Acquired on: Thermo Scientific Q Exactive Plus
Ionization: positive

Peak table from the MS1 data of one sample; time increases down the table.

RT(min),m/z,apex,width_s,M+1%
6.44,402.270,3.2e6,5,20
6.44,385.244,5.5e5,5,15
6.46,358.244,7.5e5,4,17
6.48,455.249,5.3e5,3,25
6.49,84.081,1.0e6,164,-
6.49,355.197,1.0e6,3,15
6.49,328.234,7.3e5,11,16
6.49,312.202,6.7e5,3,-
6.49,481.263,6.2e5,3,26
6.49,400.255,5.5e5,8,18
6.49,129.091,4.7e5,8,-
6.51,232.119,1.9e6,3,11
6.53,174.113,5.7e5,5,-
6.56,227.128,4.5e5,4,13
6.58,342.213,8.4e5,5,16
6.60,504.266,6.7e5,11,23
6.61,518.318,1.4e6,3,24
6.61,473.260,1.0e6,3,22
6.64,118.086,2.5e6,46,-
6.69,287.186,5.8e5,4,16
6.70,279.171,1.1e6,4,16
6.70,580.355,7.9e5,10,27
6.75,88.076,2.4e6,56,-
6.75,446.297,2.3e6,5,21
6.76,548.364,3.5e6,3,27
6.76,386.203,1.3e6,4,16
6.76,525.288,6.7e5,3,23
6.76,499.275,5.3e5,3,25
6.78,251.165,5.5e5,4,16
6.81,134.060,3.3e6,6,8
6.81,402.270,5.2e5,5,19
6.82,246.170,5.0e5,3,-
6.84,372.260,7.8e5,11,18
6.84,211.133,4.3e5,5,11
6.85,399.223,7.6e5,4,19
6.88,517.286,9.1e5,10,23
6.88,562.344,7.6e5,11,26
6.89,323.161,7.1e5,7,17
6.89,548.292,6.5e5,13,23
6.90,186.113,1.5e6,6,9
6.90,284.137,6.0e5,4,14
6.91,281.196,4.8e5,11,15
6.93,624.381,6.4e5,10,29
6.93,312.202,5.0e5,5,11
6.93,430.229,4.3e5,16,-
6.94,386.239,7.4e5,5,17
6.94,546.260,5.5e5,4,27
6.96,87.081,4.3e5,9,-
6.97,208.097,9.8e5,4,12
6.97,253.155,6.7e5,3,16
6.97,148.076,6.6e5,4,-
6.97,356.228,5.2e5,3,18
6.98,325.176,2.0e6,4,18
7.00,569.315,7.6e5,3,26
7.00,274.171,5.6e5,4,24
7.01,490.323,1.7e6,4,23
7.01,606.370,5.5e5,11,-
7.04,111.081,1.2e6,6,7
7.04,171.102,5.2e5,6,9
7.04,153.091,5.1e5,6,8
7.09,266.103,1.1e6,4,15
7.11,446.297,5.6e5,3,21
7.11,343.221,4.5e5,10,-
7.12,561.313,7.8e5,9,25
7.13,592.319,5.9e5,13,27
7.13,668.407,4.5e5,10,33
7.16,416.286,7.3e5,8,20
7.18,235.108,1.6e6,4,12
7.18,443.249,7.7e5,4,20
7.18,280.166,4.5e5,4,-
7.21,325.176,1.0e6,9,23
7.23,636.417,2.4e6,4,28
7.23,193.050,7.9e5,4,-
7.23,613.342,6.7e5,4,28
7.23,255.087,6.3e5,4,-
7.24,650.397,5.0e5,10,29
7.27,118.086,2.2e6,15,-
7.27,534.349,1.2e6,5,25
7.28,430.265,7.2e5,5,19
7.28,474.255,4.8e5,14,21
7.29,605.339,7.3e5,9,27
7.29,342.249,4.7e5,9,16
7.29,238.108,4.5e5,4,-
7.31,320.200,9.2e5,6,26
7.31,311.686,5.5e5,7,31
7.32,225.076,2.5e6,4,12
7.32,207.066,1.5e6,4,11
7.32,307.166,8.0e5,4,17
7.32,356.228,5.7e5,11,-
7.33,203.144,2.8e6,3,15
7.33,267.160,1.8e6,3,16
7.33,159.117,1.3e6,3,12
7.33,119.086,1.1e6,4,8
7.33,221.154,1.1e6,4,14
7.33,303.181,9.7e5,3,16
7.33,365.234,9.7e5,9,35
7.33,115.076,9.3e5,5,-
7.33,249.149,8.7e5,4,16
7.33,285.170,8.5e5,4,14
7.33,348.239,7.6e5,4,-
